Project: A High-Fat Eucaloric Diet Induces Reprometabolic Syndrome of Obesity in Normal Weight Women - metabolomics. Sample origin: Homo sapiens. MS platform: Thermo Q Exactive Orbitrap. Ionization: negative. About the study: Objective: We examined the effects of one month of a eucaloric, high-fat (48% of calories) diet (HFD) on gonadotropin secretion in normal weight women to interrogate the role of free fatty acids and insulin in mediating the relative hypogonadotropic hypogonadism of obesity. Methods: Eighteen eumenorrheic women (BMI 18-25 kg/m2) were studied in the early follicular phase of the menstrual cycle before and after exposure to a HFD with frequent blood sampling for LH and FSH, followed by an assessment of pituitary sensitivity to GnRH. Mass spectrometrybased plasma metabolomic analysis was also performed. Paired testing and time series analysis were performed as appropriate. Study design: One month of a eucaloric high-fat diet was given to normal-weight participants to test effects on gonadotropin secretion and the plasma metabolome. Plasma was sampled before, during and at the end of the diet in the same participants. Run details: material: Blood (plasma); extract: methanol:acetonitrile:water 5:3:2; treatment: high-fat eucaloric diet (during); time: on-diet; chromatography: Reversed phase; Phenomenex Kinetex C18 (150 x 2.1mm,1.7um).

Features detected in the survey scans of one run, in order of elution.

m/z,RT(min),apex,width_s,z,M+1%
334.860,1.70,9.1e4,3,-,-
266.872,1.70,6.6e4,3,-,-
183.138,1.70,6.2e4,2,-,-
268.888,1.70,6.2e4,3,-,-
402.847,1.70,5.8e4,3,-,-
118.929,1.70,5.0e4,4,-,-
264.914,1.70,4.7e4,4,-,-
180.939,1.70,4.3e4,4,-,-
200.889,1.70,4.3e4,4,-,-
229.060,1.70,4.1e4,5,-,-
330.891,1.70,3.4e4,3,-,-
184.925,1.70,3.3e4,3,-,-
252.896,1.70,3.0e4,3,-,-
306.865,1.70,2.9e4,2,-,-
418.821,1.70,2.8e4,2,-,-
254.912,1.70,2.2e4,2,-,-
102.961,1.70,2.1e4,2,-,-
129.975,1.70,2.0e4,4,-,-
143.969,1.70,1.8e4,3,-,-
276.920,1.70,1.6e4,2,-,-
250.898,1.70,1.9e5,4,-,-
76.987,1.70,1.3e5,8,-,-
318.886,1.70,1.1e5,4,-,-
200.129,1.70,9.6e4,1,-,-
88.003,1.70,7.9e4,8,-,-
216.898,1.70,6.4e4,3,-,-
222.903,1.70,5.8e4,4,-,-
284.886,1.70,4.9e4,3,-,-
386.873,1.70,4.3e4,4,-,-
262.904,1.70,4.0e4,3,-,-
73.015,1.70,3.7e4,48,-,-
268.912,1.70,3.1e4,3,-,-
294.875,1.70,3.0e4,2,-,-
106.013,1.70,2.5e4,5,-,-
358.878,1.70,2.4e4,2,-,-
354.897,1.70,2.1e4,2,-,-
167.107,1.70,1.7e4,2,-,-
168.951,1.71,1.2e5,6,-,-
290.891,1.71,3.9e4,3,-,-
340.881,1.71,3.0e4,3,-,-
114.030,1.71,2.9e4,4,-,-
130.086,1.71,2.5e4,2,-,-
260.945,1.71,1.8e4,3,-,-
320.884,1.71,1.7e4,2,-,-
229.144,1.72,1.0e5,4,-,-
248.940,1.72,4.7e4,8,-,-
73.039,1.72,4.4e4,10,-,-
246.930,1.72,3.8e4,5,-,-
160.948,1.72,3.6e4,4,-,-
194.936,1.72,3.3e4,2,-,-
88.987,1.72,2.5e4,5,-,-
131.045,1.72,2.4e4,4,-,-
93.027,1.72,2.2e4,3,-,-
234.924,1.72,2.0e5,7,-,-
159.102,1.72,1.7e5,2,-,-
256.920,1.72,1.1e5,8,-,-
206.929,1.72,1.1e5,7,-,-
302.912,1.72,7.6e4,4,-,-
168.989,1.72,7.0e4,2,-,-
166.936,1.72,4.4e4,7,-,-
257.066,1.72,4.3e4,5,-,-
288.875,1.72,2.6e4,2,-,-
132.029,1.72,2.4e4,5,-,-
179.941,1.72,2.2e4,3,-,-
171.102,1.73,3.8e5,4,1,9
145.097,1.73,2.9e5,10,1,7
246.075,1.73,2.2e5,2,-,-
232.059,1.73,1.5e5,2,-,-
134.046,1.73,1.1e5,2,-,-
210.913,1.73,1.1e5,7,-,-
526.350,1.73,8.5e4,2,-,-
150.946,1.73,8.2e4,6,-,-
270.935,1.73,4.6e4,7,-,-
274.917,1.73,4.5e4,5,-,-
278.902,1.73,4.0e4,5,-,-
215.129,1.73,3.9e4,3,-,-
170.056,1.73,3.4e4,7,-,-
324.907,1.73,3.2e4,2,-,-
272.901,1.73,2.5e4,4,-,-
109.003,1.73,2.4e4,3,-,-
316.886,1.73,2.3e4,3,-,-
211.097,1.73,2.1e4,2,-,-
125.034,1.74,3.1e5,7,-,-
178.066,1.74,1.2e5,2,-,-
169.086,1.74,9.1e4,2,-,-
170.118,1.74,9.0e4,2,-,-
126.030,1.74,8.0e4,6,-,-
141.029,1.74,6.8e4,8,-,-
135.019,1.74,6.7e4,8,-,-
96.959,1.74,6.3e4,2,-,-
135.030,1.74,5.6e4,6,-,-
120.019,1.74,5.0e4,9,-,-
178.933,1.74,3.9e4,6,-,-
214.939,1.74,3.8e4,7,-,-
156.040,1.74,3.6e4,4,-,-
153.030,1.74,3.5e4,7,-,-
159.113,1.74,3.0e4,6,-,-
160.938,1.74,3.0e4,5,-,-
180.041,1.74,2.5e4,5,-,-
299.071,1.74,1.5e5,2,-,-
287.044,1.74,1.4e5,2,-,-
541.266,1.74,1.2e5,1,-,-
127.112,1.74,1.2e5,2,-,-
241.039,1.74,1.0e5,2,-,-
315.182,1.74,8.6e4,2,-,-
262.621,1.74,8.0e4,2,-,-
309.026,1.74,4.8e4,2,-,-
85.039,1.74,4.0e4,6,-,-
271.070,1.75,3.3e5,2,-,-
551.251,1.75,2.6e5,1,-,-
243.160,1.75,2.1e5,3,-,-
539.251,1.75,1.3e5,2,-,-
311.666,1.75,1.0e5,1,-,-
185.074,1.75,9.5e4,1,-,-
234.976,1.75,6.4e4,6,-,-
293.052,1.75,5.9e4,2,-,-
221.958,1.75,4.4e4,6,-,-
116.049,1.75,4.1e4,2,-,-
164.071,1.75,3.9e4,3,-,-
257.925,1.75,3.7e4,5,-,-
84.020,1.75,3.6e4,8,-,-
225.113,1.75,3.5e4,1,-,-
213.113,1.75,3.2e4,4,-,-
107.024,1.75,3.4e5,7,-,-
228.160,1.75,3.2e5,2,-,-
121.039,1.75,2.4e5,5,-,-
111.019,1.75,2.3e5,9,-,-
241.145,1.75,2.1e5,3,-,-
140.045,1.75,2.0e5,7,-,-
152.046,1.75,1.6e5,6,-,-
131.081,1.75,1.4e5,8,-,-
129.029,1.75,1.3e5,11,-,-
166.061,1.75,1.2e5,5,-,-
119.024,1.75,1.2e5,6,-,-
101.034,1.75,1.2e5,11,-,-
98.035,1.75,1.1e5,6,-,-
385.170,1.75,1.1e5,2,-,-
247.137,1.75,1.0e5,1,-,-
133.040,1.75,9.6e4,4,-,-
161.046,1.75,9.6e4,6,-,-
138.030,1.75,9.3e4,8,-,-
160.051,1.75,9.0e4,7,-,-
155.045,1.75,8.4e4,9,-,-
227.129,1.75,8.4e4,4,-,-
169.061,1.75,7.9e4,6,-,-
137.046,1.75,7.4e4,5,-,-
183.102,1.75,7.1e4,4,-,-
191.057,1.75,6.8e4,4,-,-
94.028,1.75,6.2e4,11,-,-
255.160,1.75,6.0e4,6,-,-
149.035,1.75,5.4e4,5,-,-
151.062,1.75,5.2e4,7,-,-
182.056,1.75,4.8e4,4,-,-
96.019,1.75,4.6e4,11,-,-
117.019,1.75,4.6e4,5,-,-
168.041,1.75,4.2e4,5,-,-
194.057,1.75,4.0e4,4,-,-
153.066,1.75,3.9e4,7,-,-
177.041,1.75,3.9e4,3,-,-
177.967,1.75,3.8e4,7,-,-
124.039,1.75,3.8e4,8,-,-
216.918,1.75,3.7e4,5,-,-
155.107,1.75,3.7e4,3,-,-
139.061,1.75,3.6e4,3,-,-
283.155,1.75,3.6e4,3,-,-
167.057,1.75,3.6e4,5,-,-
69.016,1.75,3.4e4,8,-,-
167.046,1.75,3.3e4,3,-,-
132.019,1.75,3.1e4,3,-,-
104.953,1.75,3.0e4,8,-,-
257.140,1.75,2.9e4,2,-,-
140.034,1.75,2.9e4,7,-,-
188.057,1.75,2.7e4,3,-,-
147.030,1.75,2.7e4,4,-,-
126.904,1.75,2.6e4,6,-,-
179.057,1.76,2.7e5,2,-,-
383.154,1.76,2.4e5,2,-,-
438.214,1.76,1.4e5,2,-,-
179.071,1.76,1.2e5,2,-,-
202.073,1.76,6.4e4,3,-,-
313.120,1.76,5.4e4,1,-,-
152.938,1.76,5.2e4,7,-,-
222.872,1.76,5.0e4,9,-,-
79.029,1.76,4.9e4,6,-,-
235.064,1.76,4.9e4,2,-,-
206.944,1.76,4.6e4,2,-,-
176.046,1.76,4.5e4,4,-,-
142.061,1.76,4.1e4,4,-,-
189.058,1.76,3.9e4,6,-,-
165.041,1.76,3.7e4,4,-,-
145.032,1.76,3.5e4,5,-,-
269.140,1.76,3.4e4,3,-,-
214.073,1.76,3.4e4,3,-,-
209.118,1.76,2.6e4,2,-,-
171.048,1.77,2.3e5,4,-,-
141.091,1.77,2.1e5,4,-,-
240.945,1.77,1.6e5,9,-,-
173.957,1.77,1.6e5,8,-,-
261.153,1.77,1.3e5,2,-,-
263.129,1.77,9.1e4,1,-,-
232.925,1.77,7.3e4,12,-,-
141.985,1.77,5.5e4,22,-,-
150.961,1.77,5.4e4,7,-,-
243.909,1.77,4.5e4,5,-,-
194.876,1.77,4.2e4,6,-,-
253.145,1.77,4.1e4,5,-,-
169.123,1.77,4.1e4,2,-,-
286.938,1.77,3.6e4,7,-,-
258.943,1.77,2.8e4,5,-,-
163.952,1.77,2.8e4,5,-,-
255.631,1.77,3.8e5,2,2,34
176.983,1.77,2.9e5,11,-,-
152.977,1.77,2.5e5,9,-,-
154.946,1.77,2.2e5,8,-,-
218.950,1.77,1.6e5,9,-,-
184.949,1.77,1.5e5,8,-,-
229.054,1.77,1.3e5,1,-,-
190.954,1.77,1.2e5,7,-,-
149.046,1.77,1.0e5,7,-,-
241.092,1.77,1.0e5,7,-,-
240.161,1.77,9.0e4,2,-,-
163.967,1.77,8.3e4,9,-,-
230.955,1.77,8.0e4,8,-,-
81.044,1.77,8.0e4,7,-,-
237.062,1.77,7.5e4,2,-,-
204.913,1.77,7.0e4,6,-,-
267.124,1.77,6.3e4,1,-,-
112.050,1.77,6.1e4,13,-,-
235.974,1.77,6.0e4,8,-,-
84.019,1.77,5.3e4,6,-,-
178.962,1.77,5.2e4,6,-,-
168.077,1.77,5.2e4,5,-,-
205.073,1.77,5.2e4,6,-,-
197.118,1.77,4.9e4,4,-,-
67.029,1.77,4.9e4,8,-,-
94.040,1.77,4.8e4,7,-,-
180.077,1.77,4.5e4,6,-,-
249.080,1.77,4.1e4,2,-,-
195.085,1.77,4.1e4,6,-,-
200.945,1.77,3.8e4,3,-,-
158.126,1.77,3.8e4,4,-,-
119.060,1.77,3.6e4,4,-,-
137.071,1.77,3.5e4,6,-,-
137.054,1.77,3.3e4,7,-,-
256.927,1.77,3.2e4,4,-,-
83.026,1.77,2.9e4,6,-,-
149.054,1.77,2.8e4,4,-,-
130.050,1.77,2.8e4,5,-,-
154.883,1.77,2.7e4,6,-,-
262.927,1.77,2.6e4,4,-,-
413.201,1.78,3.3e5,1,-,-
199.133,1.78,3.1e5,6,-,-
95.979,1.78,2.0e5,9,-,-
155.143,1.78,1.8e5,2,-,-
100.984,1.78,1.6e5,7,-,-
465.250,1.78,1.5e5,2,1,30
175.062,1.78,1.5e5,6,-,-
511.292,1.78,1.3e5,2,-,-
275.169,1.78,1.3e5,2,-,-
283.192,1.78,9.6e4,2,-,-
156.954,1.78,9.2e4,7,-,-
435.146,1.78,8.9e4,1,-,-
116.923,1.78,8.1e4,6,-,-
132.922,1.78,7.9e4,6,-,-
253.057,1.78,7.9e4,3,-,-
254.961,1.78,7.5e4,10,-,-
415.218,1.78,7.4e4,3,-,-
116.961,1.78,6.4e4,7,-,-
80.024,1.78,6.2e4,11,-,-
319.195,1.78,6.1e4,1,-,-
251.096,1.78,5.9e4,3,-,-
211.134,1.78,5.7e4,8,-,-
113.071,1.78,5.2e4,5,-,-
174.066,1.78,4.6e4,6,-,-
90.008,1.78,4.6e4,5,-,-
190.073,1.78,4.5e4,6,-,-
183.138,1.78,4.5e4,3,-,-
161.082,1.78,4.3e4,4,-,-
117.045,1.78,3.9e4,7,-,-
192.077,1.78,3.9e4,6,-,-
188.939,1.78,3.8e4,5,-,-
191.093,1.78,3.7e4,4,-,-
94.003,1.78,3.3e4,6,-,-
203.057,1.78,3.3e4,3,-,-
66.008,1.78,3.2e4,6,-,-
123.038,1.78,2.9e4,4,-,-
74.960,1.78,2.8e4,3,-,-
115.029,1.78,2.7e4,3,-,-
127.087,1.78,2.6e4,1,-,-
166.957,1.78,2.4e4,3,-,-
142.065,1.78,3.1e5,1,-,-
245.130,1.78,2.6e5,1,-,-
244.908,1.78,1.2e5,2,-,-
246.905,1.78,1.2e5,1,-,-
291.135,1.78,7.7e4,1,-,-
125.071,1.78,7.4e4,4,-,-
451.141,1.78,6.2e4,1,-,-
235.046,1.78,5.2e4,3,-,-
92.032,1.78,3.9e4,9,-,-
122.966,1.78,2.9e4,2,-,-
204.970,1.78,2.8e4,5,-,-
194.940,1.79,1.2e5,7,-,-
336.068,1.79,6.8e4,1,-,-
333.211,1.79,6.7e4,2,-,-
232.979,1.79,6.1e4,7,-,-
313.079,1.79,4.3e4,3,-,-
126.055,1.79,4.0e4,7,-,-
169.159,1.80,1.9e5,2,-,-
215.165,1.80,1.6e5,2,-,-
167.019,1.80,1.3e5,4,-,-
213.025,1.80,1.1e5,4,-,-
148.039,1.80,9.7e4,2,-,-
362.970,1.80,9.1e4,1,-,-
289.184,1.80,8.6e4,2,-,-
178.902,1.80,5.5e4,6,-,-
171.077,1.80,4.0e4,6,-,-
76.969,1.80,2.7e5,6,-,-
213.149,1.80,2.1e5,3,-,-
227.041,1.80,2.0e5,4,-,-
507.224,1.80,1.4e5,2,1,35
159.084,1.80,1.4e5,3,-,-
282.208,1.80,1.3e5,2,-,-
269.132,1.80,1.1e5,2,-,-
253.108,1.80,1.1e5,2,-,-
156.920,1.80,1.1e5,8,-,-
206.897,1.80,7.7e4,8,-,-
495.297,1.80,6.9e4,2,-,-
257.176,1.80,6.9e4,6,-,-
294.620,1.80,5.9e4,1,-,-
197.154,1.80,5.1e4,3,-,-
249.153,1.80,5.0e4,1,-,-
211.170,1.80,4.6e4,3,-,-
255.073,1.80,4.1e4,2,-,-
395.190,1.81,2.2e5,2,-,-
138.909,1.81,1.2e5,7,-,-
221.085,1.81,1.1e5,4,-,-
96.976,1.81,1.1e5,4,-,-
183.175,1.81,1.0e5,4,-,-
219.088,1.81,4.7e4,5,-,-
269.176,1.81,4.2e4,3,-,-
256.847,1.81,4.1e4,3,-,-
216.089,1.81,3.7e4,4,-,-
447.135,1.81,1.9e5,2,-,-
89.023,1.82,3.5e5,22,-,-
227.165,1.82,1.5e5,3,-,-
412.967,1.82,1.4e5,2,-,-
229.181,1.82,1.2e5,3,-,-
197.191,1.82,1.1e5,3,-,-
158.118,1.82,7.3e4,3,-,-
303.200,1.82,6.9e4,2,-,-
193.090,1.82,6.9e4,3,-,-
448.308,1.82,4.7e4,3,-,-
268.075,1.82,4.4e4,1,-,-
171.138,1.83,3.8e5,3,1,18
157.068,1.83,3.3e5,5,1,15
235.101,1.83,2.1e5,4,-,-
237.116,1.83,1.4e5,4,-,-
161.063,1.83,1.4e5,4,-,-
241.181,1.83,1.2e5,4,-,-
115.006,1.83,6.9e4,22,-,-
217.062,1.83,5.4e4,2,-,-
156.004,1.83,5.1e4,7,-,-
172.062,1.83,4.9e4,7,-,-
123.979,1.83,4.0e4,10,-,-
125.023,1.83,3.9e4,5,-,-
177.095,1.83,2.5e5,3,-,-
241.057,1.83,1.2e5,4,-,-
159.102,1.83,5.4e4,3,-,-
141.055,1.83,5.2e4,8,-,-
313.239,1.83,4.0e4,1,-,-
101.023,1.84,1.9e5,23,-,-
114.935,1.84,1.2e5,13,-,-
116.923,1.84,1.1e5,7,-,-
156.000,1.84,9.3e4,25,-,-
192.911,1.84,7.8e4,3,-,-
172.040,1.84,7.3e4,3,-,-
287.063,1.84,6.9e4,2,-,-
190.050,1.84,6.7e4,3,-,-
293.178,1.84,5.6e4,3,-,-
535.256,1.84,5.5e4,2,-,-
99.044,1.84,5.4e4,14,-,-
122.024,1.84,5.3e4,7,-,-
257.212,1.84,4.9e4,2,-,-
624.315,1.84,3.5e4,2,-,-
341.109,1.84,3.4e4,1,-,-
243.197,1.84,1.0e5,4,-,-
211.206,1.84,7.4e4,2,-,-
348.001,1.84,7.4e4,12,-,-
156.997,1.84,5.9e4,14,-,-
117.931,1.84,3.8e4,2,-,-
223.101,1.85,3.1e5,4,-,-
195.905,1.85,2.0e5,6,-,-
291.110,1.85,1.7e5,2,-,-
134.957,1.85,1.2e5,2,-,-
355.029,1.85,1.0e5,4,-,-
122.974,1.85,7.3e4,15,-,-
337.001,1.85,5.2e4,3,-,-
114.055,1.85,5.0e4,7,-,-
136.039,1.85,4.1e4,3,-,-
135.970,1.85,3.2e5,12,-,-
